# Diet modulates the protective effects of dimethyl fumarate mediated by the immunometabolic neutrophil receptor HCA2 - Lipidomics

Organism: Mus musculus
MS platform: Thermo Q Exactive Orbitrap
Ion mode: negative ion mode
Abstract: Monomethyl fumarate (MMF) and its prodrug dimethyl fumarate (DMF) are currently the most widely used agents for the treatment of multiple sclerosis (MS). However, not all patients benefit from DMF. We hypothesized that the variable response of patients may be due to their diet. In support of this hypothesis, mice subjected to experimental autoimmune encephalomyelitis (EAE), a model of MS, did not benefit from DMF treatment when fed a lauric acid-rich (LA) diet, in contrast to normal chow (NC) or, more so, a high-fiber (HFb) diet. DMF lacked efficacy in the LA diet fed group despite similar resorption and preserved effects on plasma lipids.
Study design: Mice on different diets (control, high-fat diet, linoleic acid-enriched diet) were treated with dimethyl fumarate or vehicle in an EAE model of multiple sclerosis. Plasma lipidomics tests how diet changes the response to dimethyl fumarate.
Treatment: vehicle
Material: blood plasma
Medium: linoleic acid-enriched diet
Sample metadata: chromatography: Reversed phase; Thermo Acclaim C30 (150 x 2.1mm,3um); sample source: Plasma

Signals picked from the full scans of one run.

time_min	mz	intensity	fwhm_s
5.39	779.476	4.4e4	13
5.39	446.333	4.3e4	7
5.42	509.332	1.8e5	9
5.42	1360.764	1.5e5	9
5.42	1233.700	6.3e4	9
5.42	1007.632	4.8e4	12
5.42	1053.638	4.4e4	9
5.49	494.363	2.2e5	11
5.49	480.311	8.7e4	9
5.49	501.396	5.5e4	18
5.49	463.323	4.3e4	9
5.51	660.508	4.0e5	9
5.51	706.514	3.0e5	9
5.51	696.485	1.1e5	9
5.51	774.502	5.6e4	9
5.51	750.540	4.3e4	9
5.54	788.548	7.6e4	11
5.54	427.323	5.9e4	9
5.54	564.937	4.3e4	28
5.57	1277.725	5.2e5	11
5.57	734.505	2.1e5	11
5.57	1345.712	1.4e5	10
5.61	1232.721	1.3e5	10
5.61	1413.700	9.5e4	8
5.64	510.372	2.3e5	9
5.64	564.405	6.5e4	6
5.67	673.394	9.7e5	8
5.67	493.336	5.1e5	11
5.67	809.369	2.7e5	8
5.67	659.439	1.5e5	7
5.70	895.466	6.5e5	12
5.70	963.454	3.7e5	15
5.70	1031.442	2.6e5	12
5.70	534.372	1.8e5	18
5.70	1099.429	1.7e5	15
5.70	1167.415	1.6e5	6
5.70	588.431	1.4e5	14
5.75	827.479	7.1e5	12
5.75	821.497	5.3e5	13
5.75	1076.456	5.3e5	13
5.75	794.477	3.8e5	11
5.75	848.534	3.2e5	13
5.75	930.454	2.9e5	13
5.75	1144.446	2.2e5	13
5.75	1212.431	1.7e5	13
5.75	842.557	1.2e5	18
5.75	980.439	1.0e5	18
5.79	803.533	1.0e6	12
5.79	830.442	6.3e5	12
5.79	704.497	5.9e5	12
5.79	762.455	5.0e5	15
5.79	572.435	4.8e5	12
5.79	1034.403	2.6e5	12
5.79	325.184	2.4e5	18
5.79	576.431	2.2e5	12
5.79	546.420	2.1e5	14
5.79	453.395	2.1e5	16
5.79	553.448	1.6e5	19
5.79	459.327	1.4e5	27
5.79	477.396	8.3e4	18
5.85	657.498	1.1e6	9
5.85	409.311	7.9e5	15
5.85	590.447	5.8e5	16
5.85	293.176	4.7e5	12
5.85	898.430	4.5e5	12
5.85	710.477	4.1e5	16
5.85	650.439	4.0e5	19
5.85	590.420	3.7e5	17
5.85	785.507	3.5e5	12
5.85	853.495	3.0e5	9
5.85	315.041	2.9e5	15
5.85	361.163	2.9e5	19
5.85	441.088	2.6e5	15
5.85	520.910	2.5e5	18
5.85	588.899	1.7e5	103
5.85	311.168	1.6e5	16
5.85	339.200	1.5e5	16
5.85	708.491	1.3e5	18
5.85	547.958	1.3e5	18
5.85	475.378	9.8e4	18
5.85	341.999	9.4e4	18
5.85	429.151	6.2e4	18
5.89	660.462	2.3e5	18
5.89	865.503	1.5e5	11
5.94	720.484	7.2e5	18
5.94	624.426	6.4e5	13
5.94	564.404	5.2e5	13
5.94	619.423	1.5e5	10
5.94	692.415	9.9e4	14
5.94	593.407	9.4e4	10
5.94	856.459	7.7e4	10
5.94	924.446	5.7e4	12
5.94	970.616	4.9e4	8
5.99	770.500	5.4e5	14
5.99	1099.678	7.5e4	9
5.99	860.568	6.9e4	12
5.99	1139.671	6.9e4	9
5.99	838.487	5.7e4	11
5.99	906.476	5.6e4	11
5.99	460.331	4.3e4	14
